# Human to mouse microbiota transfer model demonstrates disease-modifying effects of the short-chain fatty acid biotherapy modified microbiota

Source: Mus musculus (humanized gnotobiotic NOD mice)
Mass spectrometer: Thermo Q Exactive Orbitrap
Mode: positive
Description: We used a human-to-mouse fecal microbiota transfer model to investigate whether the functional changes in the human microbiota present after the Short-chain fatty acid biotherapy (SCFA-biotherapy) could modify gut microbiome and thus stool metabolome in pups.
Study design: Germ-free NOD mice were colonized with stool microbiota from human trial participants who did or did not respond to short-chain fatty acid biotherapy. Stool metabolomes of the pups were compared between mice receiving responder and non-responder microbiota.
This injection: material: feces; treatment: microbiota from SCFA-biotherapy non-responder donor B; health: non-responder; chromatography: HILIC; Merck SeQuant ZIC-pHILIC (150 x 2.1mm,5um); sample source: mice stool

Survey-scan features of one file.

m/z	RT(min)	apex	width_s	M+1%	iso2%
561.2926	4.03	2.8e6	9	-	-
325.2506	4.03	2.4e6	26	-	-
408.2136	4.03	1.9e6	25	-	-
379.2472	4.03	1.8e6	19	-	-
335.2216	4.03	1.4e6	56	-	-
530.3701	4.03	1.4e6	23	-	-
423.3217	4.03	1.3e6	15	-	-
478.2561	4.03	1.0e6	26	-	-
391.2857	4.04	3.5e6	47	-	-
163.1334	4.04	2.9e6	21	-	-
247.1544	4.04	1.5e6	26	-	-
230.1473	4.04	1.3e6	45	-	-
291.1741	4.04	1.2e6	9	-	-
409.3128	4.04	1.2e6	31	-	-
456.3567	4.04	1.0e6	10	-	-
585.2914	4.06	4.8e6	59	39	-
264.1811	4.06	3.7e6	23	-	-
271.2275	4.06	3.2e6	24	-	-
253.2167	4.06	2.5e6	22	-	-
305.2488	4.06	2.4e6	60	-	-
353.2322	4.06	2.0e6	33	-	-
357.2633	4.06	1.6e6	32	-	-
143.1071	4.06	1.1e6	14	-	-
436.2443	4.06	1.1e6	18	-	-
533.2956	4.07	4.3e6	24	35	-
542.3262	4.07	2.7e6	45	-	-
321.2428	4.07	2.6e6	73	-	-
352.2236	4.07	1.9e6	23	-	-
195.1386	4.07	1.8e6	77	-	-
234.1492	4.07	1.7e6	19	-	-
459.3128	4.07	1.3e6	60	-	-
209.1542	4.07	1.3e6	15	-	-
479.2958	4.07	1.1e6	41	-	-
482.3252	4.09	3.3e6	54	-	-
289.2377	4.09	3.0e6	17	-	-
213.1491	4.09	2.0e6	22	-	-
553.3388	4.09	1.7e6	39	-	-
510.3544	4.09	1.4e6	42	-	-
331.2478	4.09	1.3e6	51	-	-
652.4129	4.09	1.3e6	17	-	-
446.2337	4.09	1.1e6	31	-	-
333.2640	4.10	4.7e6	18	20	-
344.2578	4.10	3.9e6	23	20	-
374.2293	4.10	3.4e6	18	-	-
339.2534	4.10	3.0e6	65	-	-
480.3084	4.10	2.4e6	37	-	-
606.3181	4.10	1.8e6	42	-	-
217.1076	4.10	1.7e6	24	-	-
480.3455	4.12	2.7e6	39	-	-
349.2771	4.12	2.4e6	22	-	-
668.4351	4.12	2.2e6	23	-	-
304.2853	4.12	2.0e6	19	-	-
508.3738	4.12	1.8e6	28	-	-
375.2738	4.12	1.6e6	40	-	-
357.2058	4.12	1.3e6	51	-	-
696.4328	4.12	1.1e6	30	-	-
455.2972	4.13	3.8e6	44	-	-
445.2345	4.13	2.4e6	39	-	-
608.3866	4.13	1.6e6	20	-	-
459.3822	4.13	1.3e6	66	-	-
355.2482	4.15	1.6e6	40	-	-
452.2766	4.15	1.5e6	52	-	-
423.2742	4.15	1.4e6	12	-	-
370.2608	4.15	1.2e6	48	-	-
364.2240	4.16	1.6e6	10	-	-
414.2312	4.16	1.3e6	16	-	-
409.2195	4.16	1.1e6	11	-	-
422.3110	4.18	4.3e6	16	27	-
359.2791	4.18	2.1e6	52	-	-
413.2095	4.18	1.2e6	38	-	-
521.3435	4.19	3.5e6	49	-	-
492.2353	4.19	3.0e6	41	-	-
325.2744	4.19	2.9e6	57	-	-
341.2688	4.19	2.7e6	55	-	-
394.2272	4.19	1.5e6	52	-	-
271.0606	4.19	1.4e6	47	-	-
518.3249	4.19	1.1e6	9	-	-
434.2284	4.19	1.1e6	20	-	-
494.3227	4.21	2.7e6	44	-	-
680.5196	4.21	2.3e6	39	-	-
519.2825	4.21	2.0e6	40	-	-
226.1806	4.21	1.7e6	23	-	-
412.2702	4.21	1.7e6	60	-	-
414.2600	4.21	1.5e6	28	-	-
415.2905	4.21	1.5e6	18	-	-
339.1933	4.21	1.1e6	58	-	-
476.3069	4.22	2.1e6	19	-	-
564.3593	4.22	1.4e6	25	-	-
508.3379	4.22	1.3e6	36	-	-
384.1647	4.22	1.1e6	20	-	-
357.2807	4.24	1.7e6	30	-	-
489.3576	4.24	1.3e6	56	-	-
346.2590	4.25	3.3e6	41	-	-
584.2770	4.25	2.3e6	54	-	-
642.4194	4.25	1.5e6	39	-	-
340.2582	4.25	1.4e6	14	-	-
432.2812	4.25	1.3e6	24	-	-
319.1905	4.25	1.2e6	63	-	-
476.2392	4.25	1.2e6	23	-	-
445.2924	4.25	1.2e6	10	-	-
